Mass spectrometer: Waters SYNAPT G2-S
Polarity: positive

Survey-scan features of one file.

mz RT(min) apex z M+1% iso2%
333.143 8.99 2.2e2 - - -
446.262 9.01 3.7e2 1 33 -
189.056 9.01 3.3e2 - - -
447.244 9.02 4.4e2 - - -
355.123 9.04 3.7e2 - - -
171.110 9.04 3.6e2 - - -
69.033 9.04 2.3e2 - - -
333.140 9.05 2.3e2 - - -
448.243 9.06 2.1e2 - - -
491.272 9.07 2.4e2 - - -
189.053 9.07 3.5e2 - - -
491.269 9.08 3.1e2 - - -
230.050 9.09 2.1e2 - - -
189.054 9.09 3.1e2 - - -
333.145 9.09 3.0e2 - - -
111.090 9.11 2.4e2 - - -
171.108 9.14 2.3e2 - - -
189.056 9.14 2.7e2 - - -
170.127 9.14 2.4e2 - - -
447.245 9.15 3.8e2 - - -
325.204 9.15 2.1e2 - - -
355.124 9.16 3.6e2 - - -
447.249 9.16 2.2e2 - - -
491.273 9.18 3.0e2 - - -
421.230 9.19 3.9e2 1 41 -
292.135 9.19 2.4e2 - - -
274.173 9.20 2.3e2 - - -
333.143 9.20 2.1e2 - - -
446.259 9.20 3.3e2 - - -
333.139 9.23 2.4e2 - - -
491.268 9.24 3.5e2 - - -
292.133 9.25 2.4e2 - - -
421.225 9.25 3.7e2 1 37 -
355.126 9.25 2.6e2 - - -
298.101 9.25 2.5e2 - - -
359.156 9.26 2.3e2 - - -
129.100 9.26 2.1e2 - - -
279.088 9.26 2.1e2 - - -
492.269 9.27 2.3e2 - - -
333.143 9.28 2.7e2 - - -
171.111 9.28 3.3e2 1 14 -
170.128 9.28 2.0e2 - - -
170.125 9.29 4.0e2 - - -
59.061 9.29 2.2e2 - - -
69.033 9.29 2.5e2 - - -
365.208 9.29 2.4e2 - - -
446.262 9.30 2.3e2 - - -
244.640 9.32 2.6e2 - - -
365.203 9.36 3.2e2 - - -
171.110 9.37 3.7e2 - - -
491.269 9.37 4.0e2 1 39 -
503.283 9.40 2.2e2 - - -
333.142 9.40 2.3e2 - - -
448.245 9.41 2.6e2 - - -
59.060 9.42 2.3e2 - - -
189.054 9.42 3.2e2 - - -
421.232 9.42 2.4e2 - - -
348.064 9.44 3.1e2 - - -
448.240 9.45 2.9e2 - - -
355.123 9.46 3.9e2 1 29 -
447.239 9.46 3.1e2 - - -
446.262 9.46 2.8e2 - - -
189.057 9.46 2.5e2 - - -
125.106 9.47 2.2e2 - - -
171.110 9.48 3.4e2 - - -
491.267 9.48 4.1e2 - - -
230.050 9.50 2.8e2 - - -
298.105 9.50 2.2e2 - - -
355.123 9.50 3.6e2 - - -
365.203 9.50 2.9e2 1 33 -
129.100 9.50 2.3e2 - - -
447.239 9.52 2.6e2 - - -
59.061 9.52 2.2e2 - - -
447.245 9.52 4.3e2 - - -
492.271 9.53 2.9e2 - - -
448.241 9.53 2.4e2 - - -
491.268 9.53 4.2e2 - - -
347.157 9.53 3.1e2 - - -
170.126 9.54 3.9e2 1 17 -
292.135 9.54 2.4e2 - - -
477.253 9.54 2.0e2 - - -
325.207 9.58 2.3e2 - - -
447.251 9.59 2.9e2 - - -
258.110 9.60 2.2e2 - - -
421.230 9.60 3.5e2 - - -
315.131 9.61 2.3e2 - - -
327.195 9.62 2.8e2 - - -
298.103 9.62 2.1e2 - - -
359.156 9.63 2.9e2 - - -
347.158 9.63 2.1e2 - - -
341.086 9.63 3.0e2 - - -
170.127 9.65 3.4e2 - - -
327.196 9.66 4.3e2 - - -
365.204 9.66 2.5e2 - - -
230.050 9.66 2.0e2 - - -
421.233 9.67 3.4e2 1 42 -
341.086 9.67 2.4e2 - - -
365.208 9.68 2.9e2 - - -
355.124 9.68 2.5e2 - - -
341.088 9.70 2.9e2 - - -
